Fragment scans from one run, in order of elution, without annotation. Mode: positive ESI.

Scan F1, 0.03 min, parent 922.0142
M/Z, int
922.010, 100
789.985, 4
394.948, 2

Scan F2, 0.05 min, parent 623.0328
M/Z, int
540.005, 100
623.034, 99
558.019, 38
477.987, 36
475.993, 23
393.969, 20
455.987, 19
413.976, 18
331.955, 14
415.968, 14
541.012, 12
351.957, 8
289.944, 6
457.986, 6
353.959, 6
559.017, 5
478.990, 5
269.935, 5
290.926, 5
333.951, 4
349.966, 4
411.982, 4
311.952, 4

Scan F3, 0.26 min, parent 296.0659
M/Z, int
104.109, 100
236.992, 27
296.064, 15
203.055, 11
227.073, 10
162.050, 9
203.039, 8
204.026, 8
134.999, 7
182.063, 7
182.084, 7
127.075, 6
139.999, 6
150.075, 6
132.077, 6
210.121, 6
177.021, 6
178.109, 6
184.088, 5
203.018, 5
209.061, 5
138.086, 5
232.101, 5
235.985, 5
176.133, 5
108.077, 5
159.079, 5
106.115, 5

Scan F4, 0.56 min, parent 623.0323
M/Z, int
540.008, 100
623.032, 95
477.989, 43
558.015, 32
393.969, 25
455.990, 23
475.992, 22
413.975, 15
415.970, 14
331.952, 10
541.007, 10
289.944, 8
351.960, 8
353.954, 7
287.945, 6
559.022, 6
457.982, 6
290.925, 6
478.991, 5
329.962, 5
269.937, 5
125.993, 4
373.965, 4
245.941, 4
414.966, 4
333.951, 4

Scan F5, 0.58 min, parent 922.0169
M/Z, int
922.011, 100
104.110, 11
280.096, 9
258.107, 5
280.050, 4
790.020, 4
281.089, 4
328.056, 4
339.006, 4

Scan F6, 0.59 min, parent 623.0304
M/Z, int
540.003, 100
623.031, 99
477.989, 45
558.017, 37
475.991, 21
455.987, 20
393.968, 18
413.979, 15
331.953, 13
415.970, 13
541.008, 13
289.940, 8
351.958, 7
290.928, 5
353.953, 5
352.947, 5
245.938, 5
457.989, 5
478.992, 5
269.935, 5
477.002, 4
329.958, 4
373.961, 4
287.949, 4
274.931, 4
333.944, 4

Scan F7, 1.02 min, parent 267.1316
M/Z, int
267.133, 100
207.099, 17
224.131, 9
159.108, 5
250.067, 5
132.068, 4
175.044, 4
225.018, 4

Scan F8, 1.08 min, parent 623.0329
M/Z, int
540.006, 100
623.031, 90
477.989, 42
558.015, 34
393.970, 24
475.995, 23
455.987, 23
413.978, 17
415.968, 14
541.008, 13
331.954, 11
289.944, 9
351.962, 9
457.980, 8
125.995, 5
291.939, 5
329.960, 5
269.938, 5
373.965, 5
353.957, 5
287.946, 5
395.971, 5
311.949, 4
290.933, 4
478.990, 4
333.947, 4

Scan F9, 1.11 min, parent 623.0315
M/Z, int
540.007, 100
623.033, 96
477.989, 45
558.015, 36
475.992, 25
393.968, 23
455.985, 22
541.008, 16
413.979, 14
415.975, 11
331.956, 11
351.962, 9
290.929, 7
457.982, 7
289.945, 7
269.943, 6
333.947, 5
287.949, 5
395.965, 5
353.955, 5
478.981, 5
391.976, 5
291.938, 5
329.957, 5
373.968, 5
311.950, 4
309.950, 4

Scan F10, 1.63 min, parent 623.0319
M/Z, int
540.007, 100
623.033, 82
477.989, 42
558.016, 30
475.991, 27
393.968, 21
455.988, 17
413.977, 12
415.974, 12
541.010, 11
331.953, 9
351.959, 9
289.943, 8
353.955, 5
333.946, 5
457.977, 5
373.963, 5
416.959, 4
395.969, 4
287.946, 4

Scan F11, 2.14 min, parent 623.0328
M/Z, int
540.005, 100
623.030, 85
477.988, 40
558.019, 31
475.995, 24
393.971, 22
455.987, 20
415.972, 13
413.981, 13
541.013, 12
331.954, 12
351.958, 9
457.981, 8
289.942, 6
333.948, 5
478.985, 5
373.965, 5
353.949, 5
290.924, 5
287.946, 4
125.992, 4

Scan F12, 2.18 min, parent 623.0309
M/Z, int
623.033, 100
540.006, 96
477.989, 40
558.016, 29
393.970, 22
455.987, 22
475.995, 21
413.976, 15
415.976, 14
541.009, 13
331.954, 11
351.959, 9
457.982, 8
289.944, 6
478.995, 6
353.951, 6
269.937, 6
204.977, 5
349.964, 5
245.938, 5
287.952, 4
329.950, 4
352.948, 4
559.014, 4
291.939, 4

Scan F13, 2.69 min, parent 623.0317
M/Z, int
540.006, 100
623.032, 88
477.988, 40
558.018, 38
393.971, 24
475.994, 23
455.987, 20
413.976, 16
415.973, 15
541.015, 13
331.953, 12
351.959, 10
289.946, 8
457.984, 8
353.957, 7
373.964, 6
269.939, 6
478.981, 6
291.939, 6
290.928, 6
391.976, 5
245.936, 5
125.994, 5
329.961, 5
476.990, 4
333.945, 4

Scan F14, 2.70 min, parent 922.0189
M/Z, int
301.071, 100
922.017, 99
302.079, 15
303.042, 5
299.109, 4

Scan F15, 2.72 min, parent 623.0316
M/Z, int
540.005, 100
623.032, 86
477.990, 43
558.020, 41
393.969, 25
475.996, 24
413.977, 18
455.985, 18
415.973, 17
331.952, 13
541.006, 12
351.958, 10
289.941, 7
457.982, 7
478.987, 6
353.959, 6
373.964, 6
287.950, 5
291.934, 5
558.994, 5
269.936, 5
274.930, 5
125.994, 4
352.945, 4
329.957, 4
290.924, 4
494.002, 4

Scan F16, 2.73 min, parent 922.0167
M/Z, int
922.022, 100
301.071, 25
302.070, 6
677.965, 5
556.163, 5
301.005, 5
789.996, 4
502.991, 4
814.137, 4

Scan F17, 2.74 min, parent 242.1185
M/Z, int
170.099, 100
242.116, 95
171.103, 15
196.110, 14
229.105, 11
182.117, 7
133.041, 7
154.065, 6
148.078, 6
174.991, 6
105.080, 6
138.043, 6
224.147, 6
162.096, 5
217.920, 5
162.047, 5

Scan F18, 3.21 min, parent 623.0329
M/Z, int
540.007, 100
623.033, 88
477.990, 41
558.018, 29
393.969, 25
475.995, 24
455.987, 21
415.970, 16
413.978, 15
541.012, 12
331.953, 12
351.957, 8
289.945, 8
353.957, 6
457.985, 5
125.994, 5
269.939, 5
352.949, 5
333.947, 5
559.018, 5
395.958, 4
373.963, 4
247.935, 4

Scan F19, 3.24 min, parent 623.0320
M/Z, int
540.004, 100
623.032, 90
477.989, 47
558.017, 39
393.970, 26
475.996, 26
455.987, 24
415.974, 18
413.976, 17
331.954, 15
541.008, 12
351.962, 11
289.945, 7
333.948, 7
478.987, 7
287.949, 6
395.973, 6
559.023, 5
457.988, 5
291.938, 5
416.964, 5
353.957, 5
373.960, 4
411.977, 4
292.923, 4
245.939, 4
269.939, 4

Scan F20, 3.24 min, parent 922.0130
M/Z, int
922.015, 100
677.962, 6
565.965, 5
710.066, 4
301.999, 3
592.255, 3
301.064, 3
770.055, 3
336.163, 3
326.972, 3
679.104, 3
207.149, 3
803.203, 3

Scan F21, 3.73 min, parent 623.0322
M/Z, int
540.007, 100
623.032, 98
477.989, 43
558.018, 34
393.970, 27
475.993, 27
455.987, 20
415.974, 17
331.955, 15
541.006, 14
413.976, 14
351.961, 10
289.942, 8
559.025, 6
269.936, 6
333.948, 5
478.980, 5
125.997, 5
353.954, 5
373.965, 5
291.941, 4

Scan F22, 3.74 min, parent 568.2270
M/Z, int
568.223, 100
148.006, 16
552.265, 13
550.219, 9
381.241, 8
540.237, 7
184.076, 7
534.257, 7
534.227, 7
516.237, 7
445.269, 5
363.227, 4
199.992, 4
553.272, 4
517.241, 4
532.193, 4
202.019, 3
522.231, 3
540.179, 3
551.212, 3
409.246, 3
535.245, 3
382.248, 3
558.251, 3
566.216, 3
477.200, 3
559.240, 3
542.234, 2

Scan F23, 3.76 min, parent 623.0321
M/Z, int
540.006, 100
623.031, 94
477.988, 43
558.018, 30
475.996, 25
393.972, 20
455.990, 19
413.974, 14
415.970, 13
541.008, 12
331.954, 12
351.962, 7
289.945, 6
373.966, 6
353.953, 5
125.993, 5
457.977, 5
395.965, 5
248.979, 5
287.949, 5
329.955, 4
478.979, 4
290.924, 4

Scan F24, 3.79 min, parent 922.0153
M/Z, int
922.020, 100
789.956, 4
574.212, 4
536.250, 4
660.272, 3
258.122, 3
321.247, 3
576.280, 3
480.103, 3
530.194, 3
192.053, 3
301.145, 3
827.514, 3
116.113, 3
408.114, 3
570.296, 3
719.988, 3

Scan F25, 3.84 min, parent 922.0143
M/Z, int
922.016, 100
184.070, 6
104.109, 6
688.336, 5
383.194, 5
560.257, 5
576.239, 5
572.234, 5
889.330, 5
811.630, 5
633.273, 4
919.710, 4
677.986, 4
189.062, 4

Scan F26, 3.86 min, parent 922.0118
M/Z, int
922.010, 100
300.124, 5
619.214, 5
334.210, 5
480.259, 4
301.133, 4
575.233, 4
423.125, 4
611.240, 4
156.105, 4
228.103, 4
805.668, 4
677.301, 4
650.177, 4
901.402, 4
399.274, 3
902.348, 3
385.202, 3
305.158, 3
326.153, 3
409.243, 3
192.097, 3
656.675, 3
790.006, 3

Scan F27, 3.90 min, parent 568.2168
M/Z, int
568.224, 100
184.071, 30
550.210, 10
552.233, 10
148.001, 9
253.202, 8
551.219, 7
566.271, 7
104.110, 7
553.224, 7
523.219, 6
534.219, 5
566.102, 5
343.230, 5
413.210, 5
566.216, 5
532.182, 5
251.176, 5
119.078, 5
126.013, 5
496.229, 4
215.105, 4
516.181, 4
554.208, 4
518.277, 4
540.234, 4
204.097, 4
212.116, 4

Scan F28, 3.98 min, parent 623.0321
M/Z, int
540.006, 100
623.032, 98
477.989, 40
558.017, 34
475.994, 22
393.970, 22
455.986, 19
413.976, 14
415.973, 14
541.010, 12
331.952, 11
351.960, 9
457.981, 7
289.945, 7
478.987, 6
287.948, 6
291.938, 5
269.939, 5
329.958, 4
353.952, 4
559.010, 4
333.948, 4
290.930, 4
395.970, 4

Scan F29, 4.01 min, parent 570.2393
M/Z, int
570.240, 100
552.233, 13
398.345, 5
184.074, 5
500.250, 4
553.227, 3
551.357, 3
536.268, 3
552.331, 3
148.006, 3
518.257, 2
554.254, 2
398.309, 2
524.242, 2
398.255, 2
535.226, 2
534.217, 2
399.347, 2
506.212, 1
552.152, 1
253.193, 1
542.214, 1
501.249, 1
126.020, 1
551.250, 1
542.255, 1
516.212, 1
218.005, 1

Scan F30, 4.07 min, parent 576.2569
M/Z, int
576.255, 100
574.235, 14
126.028, 14
497.264, 14
325.243, 12
133.098, 11
479.271, 10
496.278, 9
460.243, 8
540.232, 8
253.201, 8
184.076, 8
557.237, 7
169.984, 7
558.228, 7
264.104, 7
308.076, 7
558.260, 7
121.095, 7
186.081, 7
161.135, 6
478.255, 6
309.259, 6
335.236, 6
574.282, 6
199.158, 6
241.200, 6
518.268, 6

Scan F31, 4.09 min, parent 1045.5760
M/Z, int
478.261, 100
496.272, 82
536.267, 55
514.279, 49
479.266, 34
497.279, 20
515.288, 16
537.268, 12
480.258, 12
532.296, 11
460.253, 9
498.281, 8
554.273, 6
533.296, 5
531.305, 5
494.262, 4
126.025, 4

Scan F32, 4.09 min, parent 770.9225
M/Z, int
496.271, 100
497.277, 31
514.283, 27
478.262, 15
498.275, 8
515.287, 7
479.270, 5
460.252, 4

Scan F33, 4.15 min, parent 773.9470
M/Z, int
480.276, 100
462.265, 43
481.279, 29
498.287, 20
463.269, 13
482.278, 9
516.297, 9
337.251, 7
499.291, 6
464.268, 4

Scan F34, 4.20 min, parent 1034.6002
M/Z, int
480.276, 100
462.266, 33
481.280, 32
498.287, 21
463.269, 10
516.297, 10
482.278, 10
499.290, 7
337.251, 5

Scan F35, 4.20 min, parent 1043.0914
M/Z, int
480.275, 100
538.280, 82
498.287, 47
516.299, 36
481.280, 29
539.285, 24
462.268, 17
499.291, 14
517.299, 13
1031.591, 8
482.277, 8
540.282, 8
520.268, 7
463.264, 5
1032.591, 4

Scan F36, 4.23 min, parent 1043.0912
M/Z, int
480.276, 100
538.279, 90
498.288, 51
516.297, 41
481.281, 29
539.282, 26
462.266, 15
499.288, 14
517.300, 13
482.276, 9
540.284, 9
1031.598, 8
463.269, 5
520.272, 5
1032.598, 5
500.291, 5

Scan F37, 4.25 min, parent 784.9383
M/Z, int
480.276, 100
538.279, 81
481.281, 32
184.075, 27
539.282, 25
462.268, 21
520.273, 21
502.264, 12
498.282, 12
540.287, 9
482.276, 8
521.264, 7
516.295, 7
463.271, 6
337.255, 5

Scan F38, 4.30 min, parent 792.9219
M/Z, int
480.275, 100
481.281, 32
538.279, 20
462.264, 12
520.270, 9
482.279, 8
480.182, 6
518.227, 6
539.280, 5
498.292, 5
337.248, 4

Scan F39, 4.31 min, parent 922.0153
M/Z, int
922.012, 100
480.275, 18
481.276, 6
406.293, 6
388.288, 5
370.282, 4
353.248, 4
498.292, 3
482.280, 3
790.019, 3
789.968, 3
371.271, 2
677.959, 2
407.268, 2
389.299, 2
565.965, 2
293.188, 2
463.264, 2
401.702, 2
462.254, 1
405.199, 1
389.260, 1

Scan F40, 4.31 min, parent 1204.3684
M/Z, int
480.276, 100
498.284, 55
516.299, 55
481.277, 29
1031.601, 21
499.291, 20
517.302, 18
1032.609, 12
1033.596, 8
482.270, 7
518.296, 7
500.290, 4
462.263, 4

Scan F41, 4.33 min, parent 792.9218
M/Z, int
480.276, 100
481.280, 33
538.280, 31
462.265, 15
520.269, 12
482.281, 10
498.289, 8
539.281, 6
518.223, 5
502.260, 5
540.286, 4

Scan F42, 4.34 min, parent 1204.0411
M/Z, int
480.277, 100
516.296, 57
498.289, 51
481.280, 28
1031.594, 19
499.297, 16
517.304, 15
1032.582, 14
482.274, 9
518.290, 5
480.189, 5
1033.592, 5
500.290, 4

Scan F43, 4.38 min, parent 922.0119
M/Z, int
922.019, 100
480.276, 61
462.278, 12
481.271, 9
482.283, 6
498.294, 5
126.017, 4
789.991, 4
201.161, 4
462.181, 4
289.220, 3
463.270, 3
286.116, 3
184.068, 3
554.215, 3
142.087, 3
499.269, 3
149.132, 2
480.154, 2

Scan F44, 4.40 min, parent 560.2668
M/Z, int
560.261, 100
337.251, 16
201.163, 14
327.269, 12
462.266, 12
309.256, 11
255.210, 10
126.025, 10
283.243, 8
463.264, 7
199.150, 7
558.236, 7
161.137, 7
175.152, 6
187.149, 6
319.236, 6
480.285, 6
159.120, 6
215.180, 5
185.132, 5
213.163, 5
328.271, 5
523.279, 5
227.179, 5
310.258, 5
189.162, 5
173.135, 5
208.061, 5

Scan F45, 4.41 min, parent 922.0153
M/Z, int
922.018, 100
480.279, 23
554.235, 11
538.282, 9
481.279, 8
184.072, 5
498.293, 4
149.128, 4
543.230, 4
113.066, 4
254.170, 4
301.140, 4
399.160, 4

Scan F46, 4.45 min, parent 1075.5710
M/Z, int
560.261, 100
480.279, 69
538.275, 41
561.275, 27
481.280, 20
539.272, 14
498.293, 13
516.289, 8
561.188, 7
562.269, 7
1073.564, 7
540.285, 6
520.265, 6
1057.521, 6
330.120, 6
1071.552, 6
1054.532, 5
558.255, 5
540.245, 5
559.276, 5
499.233, 5
558.175, 5
1073.495, 5
557.295, 5
999.490, 5
559.231, 4
482.285, 4
588.249, 4

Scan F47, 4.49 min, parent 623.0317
M/Z, int
540.006, 100
623.031, 91
477.988, 46
558.021, 31
393.971, 27
475.997, 23
455.986, 22
415.972, 21
413.977, 16
331.955, 13
541.010, 12
351.960, 11
289.941, 8
478.975, 7
457.983, 7
373.963, 6
395.966, 6
353.951, 5
559.020, 5
269.939, 5
287.946, 5
416.960, 5
290.930, 5
274.932, 4
125.994, 4
291.940, 4

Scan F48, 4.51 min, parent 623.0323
M/Z, int
540.003, 100
623.033, 91
477.989, 44
558.017, 39
475.994, 29
393.973, 28
413.976, 20
455.986, 18
415.973, 17
541.012, 12
331.955, 11
289.944, 10
457.982, 9
290.927, 6
351.961, 6
204.979, 5
333.947, 5
287.949, 5
373.968, 5
395.971, 5
245.936, 5
125.995, 5
559.011, 5
353.961, 4
248.980, 4
391.974, 4
291.936, 4
416.970, 4

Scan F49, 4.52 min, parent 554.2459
M/Z, int
554.246, 100
536.242, 32
184.073, 12
500.242, 8
199.993, 7
518.250, 7
148.006, 7
104.106, 5
218.007, 4
518.211, 4
502.241, 4
552.236, 4
170.098, 4
519.242, 3
473.288, 3
500.200, 3
534.330, 3
395.259, 3
537.197, 3
473.325, 2
428.269, 2
518.168, 2
536.058, 2
500.283, 2
455.295, 2
515.256, 2
251.119, 2
462.193, 2

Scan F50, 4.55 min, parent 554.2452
M/Z, int
554.244, 100
536.226, 20
184.073, 19
148.005, 15
552.224, 13
199.989, 11
518.232, 10
498.272, 7
537.237, 7
439.298, 6
438.296, 5
552.181, 5
456.317, 5
500.234, 5
501.233, 5
516.274, 5
337.253, 5
524.234, 5
502.303, 5
309.212, 4
349.241, 4
203.151, 4
534.284, 4
159.121, 3
107.088, 3
126.028, 3
175.115, 3
538.205, 3

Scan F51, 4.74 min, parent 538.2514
M/Z, int
538.249, 100
500.241, 33
148.005, 31
520.249, 27
502.252, 24
218.009, 13
501.245, 9
503.248, 8
335.235, 6
184.078, 6
503.286, 5
307.240, 5
337.250, 5
504.270, 5
536.229, 4
504.244, 4
521.243, 4
173.138, 3
484.246, 3
135.116, 3
284.248, 3
283.233, 3
95.088, 3
522.233, 3
149.121, 3
483.227, 3
484.159, 3
500.152, 3

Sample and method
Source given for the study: animalia
MS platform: maXis
Preparation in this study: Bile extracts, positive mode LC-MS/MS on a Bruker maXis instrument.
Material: bile
Method: positive mode LC-MS/MS, maXis
Project: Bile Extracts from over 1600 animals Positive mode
